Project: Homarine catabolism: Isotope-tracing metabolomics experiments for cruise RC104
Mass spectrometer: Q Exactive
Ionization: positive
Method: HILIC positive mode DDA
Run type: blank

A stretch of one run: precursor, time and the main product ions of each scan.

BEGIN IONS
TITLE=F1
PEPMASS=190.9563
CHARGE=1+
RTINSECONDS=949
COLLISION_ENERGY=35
72.0653 7
82.9370 6
84.8708 6
100.0062 7
118.0299 6
159.2083 6
190.9564 100
END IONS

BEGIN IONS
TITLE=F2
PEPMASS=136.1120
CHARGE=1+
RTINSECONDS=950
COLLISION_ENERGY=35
121.0888 2
136.1121 100
END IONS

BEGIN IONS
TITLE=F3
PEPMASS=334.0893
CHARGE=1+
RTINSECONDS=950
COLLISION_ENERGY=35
62.9261 4
66.9133 4
216.0585 18
216.0714 9
234.9955 5
270.0482 6
286.0418 14
288.0575 100
304.0527 8
305.9035 4
306.0684 72
311.0734 10
322.9142 4
328.9038 16
329.0843 7
END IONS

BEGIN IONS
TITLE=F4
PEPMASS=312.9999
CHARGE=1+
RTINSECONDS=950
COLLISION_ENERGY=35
65.0913 11
72.1050 13
91.0548 100
134.9990 27
149.0235 19
153.0094 27
158.0152 56
176.0253 69
193.1333 11
199.0415 28
202.1393 12
253.2581 12
271.9308 20
286.9065 40
289.9415 33
304.9166 28
307.9378 36
END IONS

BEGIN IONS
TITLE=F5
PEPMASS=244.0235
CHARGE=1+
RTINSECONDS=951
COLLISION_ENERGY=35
59.9967 2
65.0677 2
69.0706 3
71.0188 2
78.9354 2
82.0145 3
85.0278 2
100.0248 36
118.0351 29
133.0709 3
168.9562 2
179.9810 45
197.9919 100
202.9968 17
214.9556 6
215.9566 19
215.9955 3
220.9249 3
221.0074 21
226.1802 4
232.9657 6
233.9667 22
238.9348 14
238.9725 24
244.0238 2
END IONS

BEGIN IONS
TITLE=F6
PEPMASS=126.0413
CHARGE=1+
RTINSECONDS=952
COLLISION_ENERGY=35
56.9014 9
84.9603 16
85.0515 12
100.0246 14
101.0253 84
102.0223 89
103.0196 11
103.0257 66
119.0358 58
120.0328 62
121.0151 100
121.0362 46
122.8572 10
124.0415 14
END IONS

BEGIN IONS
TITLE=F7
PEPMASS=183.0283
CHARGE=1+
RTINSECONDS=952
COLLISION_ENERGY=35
99.9710 1
110.0717 3
118.9863 4
134.9991 3
135.9916 2
136.0000 3
136.9964 79
153.0096 4
154.0103 6
155.0068 100
157.0114 1
160.0123 34
166.1339 2
176.0252 2
177.0261 1
178.0228 51
183.0284 3
END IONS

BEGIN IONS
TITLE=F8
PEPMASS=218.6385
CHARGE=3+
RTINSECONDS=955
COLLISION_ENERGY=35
53.2357 5
56.5583 4
56.9656 4
63.5949 4
68.8918 4
84.5597 4
85.7918 4
95.0495 14
105.0449 6
108.4236 4
124.0751 4
128.3347 4
141.0003 22
154.9321 10
172.9427 53
190.9534 100
195.9590 27
195.9873 5
202.8464 4
208.9641 8
213.9692 32
223.8202 4
370.6208 4
564.7447 5
577.2949 5
END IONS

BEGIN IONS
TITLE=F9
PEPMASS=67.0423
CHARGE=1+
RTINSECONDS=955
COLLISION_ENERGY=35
57.0407 55
61.5665 48
62.4537 51
67.0423 100
END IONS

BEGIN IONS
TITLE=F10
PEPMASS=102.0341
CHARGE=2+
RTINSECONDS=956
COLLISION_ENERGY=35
54.7216 3
56.9656 41
58.0659 8
59.0612 3
59.3450 3
60.8510 3
60.9584 100
66.1877 3
67.5105 12
70.0131 5
71.8778 3
72.0814 3
74.0607 24
74.0970 21
76.3766 3
76.5158 10
77.1735 3
79.0185 56
82.1083 3
88.0237 28
90.5263 6
91.9746 4
97.0080 19
97.2557 3
98.0369 3
99.5316 4
113.7325 3
115.4220 3
120.0237 6
128.8439 3
158.6756 4
169.0788 3
END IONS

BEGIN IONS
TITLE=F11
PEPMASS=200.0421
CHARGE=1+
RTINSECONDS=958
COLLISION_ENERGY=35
71.9453 10
74.0970 15
81.8981 10
98.8730 10
127.1094 10
132.9662 21
135.9999 45
150.9764 44
151.0260 11
152.9738 25
153.0090 13
153.9729 10
154.0101 76
159.0157 56
168.9870 12
176.9806 17
177.0263 100
194.9252 17
194.9866 85
END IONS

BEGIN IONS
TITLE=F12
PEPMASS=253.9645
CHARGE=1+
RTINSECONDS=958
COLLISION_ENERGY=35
101.0749 4
174.1473 5
194.1458 4
212.9381 75
230.9486 100
248.9465 49
253.9641 14
END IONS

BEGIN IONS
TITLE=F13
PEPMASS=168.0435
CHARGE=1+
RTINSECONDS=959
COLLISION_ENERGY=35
52.9042 2
60.0121 2
73.1082 2
78.0225 3
84.0120 8
92.9586 2
100.0246 3
101.0254 3
102.0223 84
104.0015 4
104.1295 2
107.1085 2
118.0352 2
120.0326 66
122.0119 33
125.0380 7
126.0774 3
127.0174 4
140.0039 3
140.0223 17
143.0486 6
144.0313 2
145.0277 100
163.0201 7
163.0382 38
168.0436 14
END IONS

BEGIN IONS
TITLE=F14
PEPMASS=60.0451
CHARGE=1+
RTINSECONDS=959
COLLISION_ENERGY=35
60.0451 100
60.0582 29
60.0645 83
END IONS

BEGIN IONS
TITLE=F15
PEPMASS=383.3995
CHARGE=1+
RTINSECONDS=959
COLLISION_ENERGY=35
54.0801 19
58.9084 19
153.8919 23
156.0023 22
193.1337 31
204.8623 23
215.2137 22
226.9612 25
248.9469 37
266.9576 100
267.9583 23
290.9247 28
307.9376 24
308.9353 44
310.9051 25
312.8854 23
329.3617 22
333.9050 22
END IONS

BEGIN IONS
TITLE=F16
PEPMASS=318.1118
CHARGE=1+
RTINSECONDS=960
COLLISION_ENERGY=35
53.9195 2
80.9859 2
115.1049 2
128.0558 3
146.0659 2
157.0545 2
201.0069 4
203.8250 2
216.0170 2
219.0170 11
230.0332 13
234.0283 3
248.0436 49
254.0329 28
254.0689 2
268.0481 10
270.0643 22
272.0439 16
272.0800 18
272.9457 2
277.0488 3
286.0594 8
288.0750 15
289.9243 12
290.0904 84
290.9212 2
293.0801 3
294.9281 8
295.0959 76
313.1064 100
318.1123 13
END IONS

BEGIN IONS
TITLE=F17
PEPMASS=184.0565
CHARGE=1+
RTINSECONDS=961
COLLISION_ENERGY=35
96.0816 3
98.0970 5
99.9008 3
117.0512 22
118.0353 17
119.9880 17
135.0616 21
135.9998 4
136.0457 17
136.9964 25
137.9713 5
137.9975 100
143.0035 4
143.0302 8
154.0106 7
155.0070 38
156.0078 94
160.0129 6
160.9872 5
161.0135 35
161.0410 39
161.0590 6
178.0231 16
179.0239 44
179.0517 13
184.0566 6
END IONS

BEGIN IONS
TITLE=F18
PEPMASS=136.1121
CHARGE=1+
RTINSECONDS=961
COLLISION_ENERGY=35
121.0889 2
136.1121 100
END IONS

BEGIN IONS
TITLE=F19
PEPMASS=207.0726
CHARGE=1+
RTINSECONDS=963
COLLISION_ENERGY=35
72.0759 18
72.0987 16
100.0250 27
110.0889 13
130.1628 17
143.0301 100
161.0407 27
198.9711 42
202.0231 30
END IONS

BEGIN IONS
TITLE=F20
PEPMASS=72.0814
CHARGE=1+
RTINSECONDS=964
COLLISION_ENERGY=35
55.0550 13
57.0581 5
72.0814 100
END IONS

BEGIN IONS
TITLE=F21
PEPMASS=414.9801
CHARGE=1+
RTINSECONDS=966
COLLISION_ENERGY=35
84.0593 26
119.0856 100
251.9817 60
266.2517 24
274.9973 35
332.9241 25
END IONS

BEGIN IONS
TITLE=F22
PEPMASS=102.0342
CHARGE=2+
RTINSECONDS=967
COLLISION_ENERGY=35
56.5144 3
56.9656 41
57.0423 4
58.0659 10
60.9585 100
63.3172 3
66.1771 4
67.5106 13
71.7307 3
72.0813 5
74.0608 22
74.0971 23
76.5158 6
79.0185 46
82.0141 4
88.0237 37
90.5263 14
95.3364 4
97.0082 23
99.5315 4
109.7385 4
120.0240 7
126.3344 4
132.4274 3
137.2977 4
147.5464 3
148.9329 4
191.0241 3
197.1489 4
END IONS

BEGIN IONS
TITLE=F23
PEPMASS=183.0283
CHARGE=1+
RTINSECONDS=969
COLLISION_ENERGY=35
110.0716 4
118.9861 3
134.9990 2
135.9918 1
135.9999 4
136.9964 79
139.0007 1
153.0096 3
154.0103 5
155.0069 100
160.0124 30
166.1337 2
176.0252 1
178.0229 50
183.0283 4
END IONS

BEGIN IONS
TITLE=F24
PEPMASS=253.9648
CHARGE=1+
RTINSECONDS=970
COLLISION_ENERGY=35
60.0678 4
123.1167 4
127.1387 6
166.0234 4
171.0208 4
174.9315 4
176.9633 5
205.0259 4
208.9664 5
212.9385 100
216.1440 27
230.9488 98
248.9469 57
253.9657 21
END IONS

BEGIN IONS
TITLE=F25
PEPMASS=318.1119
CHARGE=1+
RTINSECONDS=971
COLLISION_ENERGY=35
50.9972 2
128.0556 3
146.0664 4
201.0065 6
219.0170 11
226.9608 3
230.0331 14
248.0437 48
248.7259 2
254.0328 23
254.0690 2
268.0489 12
270.0644 20
272.0433 13
272.0801 17
277.0854 3
286.0598 5
288.0750 21
289.9241 9
290.0904 80
293.0796 5
294.9279 6
295.0959 71
312.9024 4
312.9418 3
313.1064 100
318.1119 15
END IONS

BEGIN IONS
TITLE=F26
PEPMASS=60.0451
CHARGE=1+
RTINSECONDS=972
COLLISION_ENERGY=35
60.0452 100
60.0582 27
60.0645 81
END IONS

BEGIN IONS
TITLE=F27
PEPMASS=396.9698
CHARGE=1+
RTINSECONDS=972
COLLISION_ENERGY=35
53.9525 40
57.0594 39
61.0640 41
71.0176 35
83.8846 38
106.9061 38
106.9358 44
118.8553 45
165.8594 41
192.9896 82
194.0826 44
194.9928 43
199.0548 40
210.9994 100
216.0051 57
220.2461 39
226.9835 41
256.8560 44
265.0895 42
270.2765 43
280.9016 48
284.9802 46
345.1254 42
355.0919 44
377.8245 48
END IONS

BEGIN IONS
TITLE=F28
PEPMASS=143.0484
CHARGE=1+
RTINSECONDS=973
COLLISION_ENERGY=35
100.1126 23
102.0225 42
118.0354 39
119.9883 23
120.0239 100
136.0457 46
137.9980 76
END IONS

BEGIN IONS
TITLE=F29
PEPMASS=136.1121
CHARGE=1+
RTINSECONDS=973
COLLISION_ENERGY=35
121.0890 2
136.1121 100
END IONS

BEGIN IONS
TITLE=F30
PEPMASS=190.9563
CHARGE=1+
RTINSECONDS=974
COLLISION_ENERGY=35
117.0742 8
160.8298 4
190.9563 100
END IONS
